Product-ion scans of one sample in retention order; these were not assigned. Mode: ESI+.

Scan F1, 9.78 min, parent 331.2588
#m/e	Intensity
105.029	616
106.031	73
131.084	51
149.057	999
149.121	49
150.059	142
240.259	41
241.261	47
303.162	70

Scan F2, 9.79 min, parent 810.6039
#m/e	Intensity
117.087	721
157.118	423
175.130	816
184.068	446
233.172	826
283.261	999
291.218	277
299.727	351
349.257	390
407.300	331
425.309	276
679.466	253
808.685	629
810.597	356

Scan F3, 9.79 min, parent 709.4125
#m/e	Intensity
117.087	80
146.112	65
157.121	82
233.172	103
244.103	65
337.098	257
365.136	759
413.279	65
653.345	138
707.398	126
707.465	214
707.513	235
707.575	66
709.414	999

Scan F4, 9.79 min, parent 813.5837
#m/e	Intensity
115.072	270
117.085	685
157.118	360
175.131	999
184.071	592
233.170	787
244.162	384
291.216	275
389.259	292
407.298	306
425.311	343
447.293	319
505.340	324
563.375	293

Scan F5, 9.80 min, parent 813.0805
#m/e	Intensity
117.086	586
157.121	393
175.130	720
184.071	258
186.122	332
215.144	342
233.173	999
273.185	377
291.215	447
302.204	272
389.247	287
407.294	295
505.332	280
810.606	431

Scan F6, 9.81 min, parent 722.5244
#m/e	Intensity
117.088	427
157.118	254
175.130	722
233.174	471
283.259	999
284.266	176
291.215	274
447.292	361
505.333	272
563.376	379
621.423	233
679.462	197
680.466	180
720.635	408

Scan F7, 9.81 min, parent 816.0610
#m/e	Intensity
117.087	191
175.128	221
186.121	238
215.141	277
233.172	167
273.182	168
389.258	160
447.292	334
505.334	205
563.374	174
621.415	163
813.587	426
813.626	361
816.059	999

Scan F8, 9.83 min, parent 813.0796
#m/e	Intensity
117.087	575
157.119	441
175.129	999
184.069	317
186.121	555
233.173	611
244.166	488
291.214	366
389.251	370
447.293	292
505.333	466
810.602	424
811.107	304
813.084	570

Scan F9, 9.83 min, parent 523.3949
#m/e	Intensity
109.098	34
156.139	29
289.209	30
365.132	27
379.280	356
380.292	90
396.284	26
398.348	27
453.326	26
455.340	27
481.366	37
521.331	75
521.393	37
523.396	999

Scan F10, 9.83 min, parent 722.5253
#m/e	Intensity
115.072	299
117.086	656
157.119	172
175.130	648
233.171	514
283.259	999
284.263	245
291.215	220
505.335	259
563.378	290
621.417	311
679.466	249
719.484	175
720.630	526

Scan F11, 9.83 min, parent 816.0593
#m/e	Intensity
157.121	197
175.128	213
184.072	221
233.173	212
244.161	246
273.184	202
389.249	283
447.294	240
505.334	209
813.074	248
813.582	300
813.622	296
814.075	196
816.062	999

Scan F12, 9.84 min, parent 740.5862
#m/e	Intensity
87.038	43
159.112	48
171.134	999
172.140	99
177.109	57
306.279	51
321.248	54
337.103	42
338.106	57
355.263	44
737.445	48
737.516	103
738.434	54
738.535	52

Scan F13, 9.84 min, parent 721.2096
#m/e	Intensity
99.075	295
115.070	227
117.088	792
157.117	406
175.129	999
233.172	927
283.260	946
284.262	355
291.215	295
349.253	274
447.296	497
505.335	257
563.374	295
679.455	238

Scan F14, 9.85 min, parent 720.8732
#m/e	Intensity
117.087	532
137.105	173
157.119	273
175.130	596
233.172	361
273.201	191
283.260	999
284.266	249
291.217	187
447.291	274
563.375	180
621.417	193
679.463	193
718.548	158

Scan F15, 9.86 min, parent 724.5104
#m/e	Intensity
117.088	437
157.120	455
175.130	999
186.119	365
233.171	856
284.260	214
291.213	320
292.214	245
389.246	541
447.294	400
505.338	369
563.374	283
621.416	330
721.634	228

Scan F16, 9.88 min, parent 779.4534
#m/e	Intensity
115.073	72
157.116	41
175.132	44
291.211	46
323.261	58
337.106	40
621.417	44
677.389	55
705.382	56
723.392	64
775.478	44
777.456	64
777.601	45
779.455	999

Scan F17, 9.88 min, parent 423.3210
#m/e	Intensity
109.095	74
121.097	68
133.093	67
149.129	101
152.990	202
159.112	53
162.976	173
180.986	265
182.014	56
199.150	54
205.113	59
205.191	52
217.187	74
423.322	999

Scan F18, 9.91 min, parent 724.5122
#m/e	Intensity
115.070	397
117.087	441
157.118	751
175.130	939
215.144	408
233.171	999
283.263	619
291.216	380
447.291	526
505.339	756
563.377	576
621.422	501
679.461	411
721.634	436

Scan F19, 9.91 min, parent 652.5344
#m/e	Intensity
171.134	472
172.138	48
173.143	28
337.103	999
338.105	335
339.107	27
339.291	28
343.226	24
397.284	21
649.389	39
649.459	37
649.500	50
650.538	26
652.529	91

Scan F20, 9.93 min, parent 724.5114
#m/e	Intensity
115.071	301
117.088	780
157.120	651
175.130	999
186.123	365
233.173	809
283.259	568
284.264	284
291.215	385
447.293	480
505.339	299
563.369	425
621.419	333
679.461	484

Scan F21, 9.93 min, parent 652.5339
#m/e	Intensity
171.134	232
172.138	41
337.103	999
338.109	204
339.111	21
649.461	33
649.481	38

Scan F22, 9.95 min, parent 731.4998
#m/e	Intensity
99.077	48
147.114	82
166.086	82
191.107	53
323.257	49
443.349	999
444.354	393
445.362	100
550.479	51
568.489	377
569.491	74
570.476	102
608.434	80
729.507	149

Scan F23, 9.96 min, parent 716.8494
#m/e	Intensity
99.075	177
117.086	351
175.129	665
233.172	999
262.251	397
283.261	614
291.213	333
337.099	303
349.253	190
367.268	198
447.295	233
516.478	314
534.482	320
697.546	225

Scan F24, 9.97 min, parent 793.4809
#m/e	Intensity
117.086	148
291.220	112
309.276	291
310.278	144
311.291	100
337.106	156
365.135	999
366.136	250
790.676	235
791.005	157
791.496	97
791.570	191
791.680	140
793.483	462

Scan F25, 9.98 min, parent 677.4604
#m/e	Intensity
199.163	52
227.130	62
227.194	43
283.260	129
337.105	564
338.101	54
365.133	999
366.139	195
421.227	63
505.351	80
674.526	41
675.463	62
675.516	70
677.463	419

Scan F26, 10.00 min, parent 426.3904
#m/e	Intensity
105.065	76
109.099	87
133.094	111
135.114	86
137.127	81
147.113	79
149.090	100
152.992	132
161.130	88
173.088	75
200.198	294
254.246	999
255.248	188
424.488	125

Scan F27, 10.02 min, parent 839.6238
#m/e	Intensity
117.087	497
175.128	285
186.123	197
204.149	287
215.139	350
233.168	523
291.218	306
309.226	225
465.346	191
616.458	225
679.456	230
835.717	177
837.456	999
839.621	559

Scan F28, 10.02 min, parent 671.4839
#m/e	Intensity
125.089	60
191.099	60
222.170	57
227.122	107
317.175	138
335.214	211
337.265	60
391.243	120
441.321	52
571.389	73
669.394	61
669.473	138
669.522	100
671.484	999

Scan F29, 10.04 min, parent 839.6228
#m/e	Intensity
99.077	108
117.085	171
157.118	103
175.130	271
233.172	238
244.164	110
291.214	148
349.256	100
407.297	128
558.417	98
563.368	91
836.480	102
837.460	999
839.628	326

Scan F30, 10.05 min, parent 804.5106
#m/e	Intensity
219.169	200
269.026	241
283.260	904
297.016	174
341.013	999
342.024	178
359.022	576
365.128	282
415.085	176
489.388	224
491.366	176
801.042	219
801.538	297
802.545	164

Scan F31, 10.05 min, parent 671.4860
#m/e	Intensity
119.080	99
133.079	89
187.146	72
193.123	70
317.167	184
335.217	143
337.277	84
359.212	79
391.240	128
392.247	77
517.384	90
669.461	209
669.499	148
671.482	999

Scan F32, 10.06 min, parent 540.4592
#m/e	Intensity
86.090	206
105.030	120
109.098	120
117.092	83
121.065	136
132.098	999
133.101	109
134.107	102
135.114	99
138.088	166
145.118	94
156.098	119
396.345	183
537.408	158

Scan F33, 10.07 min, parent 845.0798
#m/e	Intensity
117.086	210
157.118	213
175.132	326
186.121	269
215.142	276
233.172	284
244.163	337
273.185	249
389.251	293
447.289	224
842.102	337
842.602	601
843.101	286
845.079	999

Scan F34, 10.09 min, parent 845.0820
#m/e	Intensity
157.118	123
175.128	169
186.120	224
215.143	155
233.171	122
244.163	186
447.287	171
505.327	120
563.376	153
621.417	182
679.461	139
842.099	181
842.599	395
845.078	999

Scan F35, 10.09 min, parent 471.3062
#m/e	Intensity
106.078	61
124.082	54
132.102	56
163.134	61
181.989	53
185.113	54
201.145	181
327.230	51
435.414	57
451.367	63
468.377	67
469.377	62
469.463	65
471.310	999

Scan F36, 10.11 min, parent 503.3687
#m/e	Intensity
162.135	54
171.135	126
185.152	127
201.147	178
208.180	55
219.094	167
221.114	104
337.274	111
338.278	82
359.246	88
461.335	55
462.342	54
501.346	64
503.367	999

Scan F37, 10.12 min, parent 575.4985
#m/e	Intensity
105.061	23
201.146	25
283.257	61
291.186	24
317.169	999
318.173	194
319.182	124
319.225	24
333.276	33
337.098	43
573.352	42
573.412	189
573.469	33
575.500	194

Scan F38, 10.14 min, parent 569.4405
#m/e	Intensity
121.096	63
125.092	68
133.099	71
151.069	63
153.087	114
167.104	119
195.098	189
196.102	71
247.245	110
259.164	66
265.250	66
277.176	67
317.170	442
569.436	999

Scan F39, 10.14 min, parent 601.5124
#m/e	Intensity
185.125	103
261.108	271
283.269	113
291.125	99
291.235	110
317.170	999
319.186	96
343.176	108
345.202	198
347.216	107
365.138	345
582.451	115
599.426	527
601.510	436

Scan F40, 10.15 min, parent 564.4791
#m/e	Intensity
119.084	40
167.102	59
171.134	999
172.137	196
174.095	40
195.109	46
233.196	46
251.120	53
305.172	150
306.165	88
307.187	40
505.326	47
562.408	71
562.446	43

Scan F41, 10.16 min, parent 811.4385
#m/e	Intensity
199.166	45
283.262	530
284.266	93
337.102	626
338.106	99
365.133	131
366.138	56
471.342	78
497.322	999
498.325	280
499.324	65
808.600	64
808.693	67
809.707	41

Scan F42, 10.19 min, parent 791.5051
#m/e	Intensity
309.278	113
310.277	23
365.134	999
366.138	220
367.141	34
449.359	26

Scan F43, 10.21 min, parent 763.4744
#m/e	Intensity
184.069	58
283.261	290
284.266	62
337.101	999
338.106	176
339.110	29
449.359	70
450.359	22

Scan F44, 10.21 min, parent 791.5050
#m/e	Intensity
165.090	39
166.089	31
184.071	63
309.277	171
310.279	51
365.133	999
366.137	171
367.139	25
449.358	47
789.570	24

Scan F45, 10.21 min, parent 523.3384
#m/e	Intensity
96.043	28
163.070	20
171.135	374
172.127	39
172.140	38
175.114	22
237.143	28
283.176	19
335.255	20
477.359	31
511.542	22
521.395	42
521.430	30
523.338	999

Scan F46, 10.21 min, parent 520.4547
#m/e	Intensity
95.079	87
105.032	89
137.128	74
163.070	174
164.076	53
171.134	999
172.136	122
197.128	53
235.130	81
261.137	60
319.220	55
321.273	237
517.395	77
518.382	127

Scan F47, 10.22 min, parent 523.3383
#m/e	Intensity
121.095	26
142.075	26
164.074	24
171.135	519
172.143	66
176.153	24
223.131	19
244.103	26
321.239	25
349.266	19
401.295	32
521.401	34
521.465	35
523.340	999

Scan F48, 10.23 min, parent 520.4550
#m/e	Intensity
149.055	67
163.075	172
171.135	999
223.126	85
224.133	76
233.111	62
235.130	130
261.148	154
262.141	143
263.155	81
321.274	239
322.279	85
517.382	98
518.445	66

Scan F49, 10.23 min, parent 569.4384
#m/e	Intensity
95.082	47
149.132	39
183.098	57
241.219	51
247.242	49
264.265	47
265.258	41
311.311	57
315.155	147
316.158	45
317.171	410
566.429	41
567.424	94
569.436	999

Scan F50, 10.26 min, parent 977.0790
#m/e	Intensity
412.260	115
493.268	101
623.482	100
808.595	109
972.609	121
973.332	97
973.638	173
973.688	126
974.114	263
974.603	379
974.745	133
974.995	102
975.097	446
977.079	999

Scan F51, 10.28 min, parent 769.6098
#m/e	Intensity
131.080	63
165.088	171
199.167	57
203.174	46
243.209	57
260.234	57
261.215	50
278.247	55
283.260	132
284.263	80
392.342	47
767.480	52
767.549	74
769.609	999

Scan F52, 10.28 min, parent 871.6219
#m/e	Intensity
117.088	692
157.119	364
175.131	827
233.171	999
273.183	508
291.214	388
389.242	279
449.365	372
868.640	426
869.139	436
869.563	276
869.633	377
869.700	301
871.626	934

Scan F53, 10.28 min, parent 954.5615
#m/e	Intensity
291.213	113
514.404	151
517.399	99
559.431	91
951.116	92
951.525	536
951.621	117
951.666	138
952.071	361
952.120	235
952.534	454
952.589	555
952.689	117
954.562	999

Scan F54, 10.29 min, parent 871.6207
#m/e	Intensity
117.085	399
157.118	341
175.129	999
186.121	314
233.171	579
244.160	370
273.183	396
291.216	331
299.725	224
331.224	211
505.334	232
563.365	248
869.139	304
871.619	834

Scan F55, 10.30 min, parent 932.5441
#m/e	Intensity
175.132	44
227.133	32
238.109	32
517.374	38
557.411	72
558.422	37
618.869	32
928.612	53
929.082	33
929.659	64
930.072	182
930.578	296
930.723	41
932.544	999

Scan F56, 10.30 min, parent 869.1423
#m/e	Intensity
115.070	556
117.086	583
157.119	346
175.128	999
233.170	672
273.182	386
299.726	292
349.258	348
407.295	309
563.374	308
866.497	344
867.018	386
867.513	275
869.144	385

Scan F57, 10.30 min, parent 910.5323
#m/e	Intensity
175.123	29
233.170	26
277.122	35
326.161	30
449.349	34
557.415	32
906.590	36
907.538	112
907.634	63
907.684	46
907.968	36
908.053	177
908.553	265
910.530	999

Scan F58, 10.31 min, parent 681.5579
#m/e	Intensity
117.065	35
199.167	59
283.260	66
284.257	56
337.100	510
338.102	142
365.131	999
366.137	210
367.141	70
395.375	48
678.513	52
679.474	100
679.538	113
681.560	987

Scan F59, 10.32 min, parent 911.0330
#m/e	Intensity
115.072	32
209.108	34
597.447	32
877.987	45
907.093	33
907.495	38
907.545	61
907.620	57
907.754	34
908.064	99
908.558	124
908.697	36
909.052	108
911.032	999

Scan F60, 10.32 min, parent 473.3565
#m/e	Intensity
93.066	55
157.120	79
171.133	157
177.086	54
189.081	96
190.980	61
191.099	219
201.124	54
208.126	49
261.099	48
327.215	50
432.333	52
471.314	100
473.351	999

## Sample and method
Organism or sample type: Homo sapiens
Acquired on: maXis
Study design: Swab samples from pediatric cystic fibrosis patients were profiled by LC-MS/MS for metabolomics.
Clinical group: pediatric cystic fibrosis
Method: maXis LC-MS/MS
Project: Pediatric CF samples
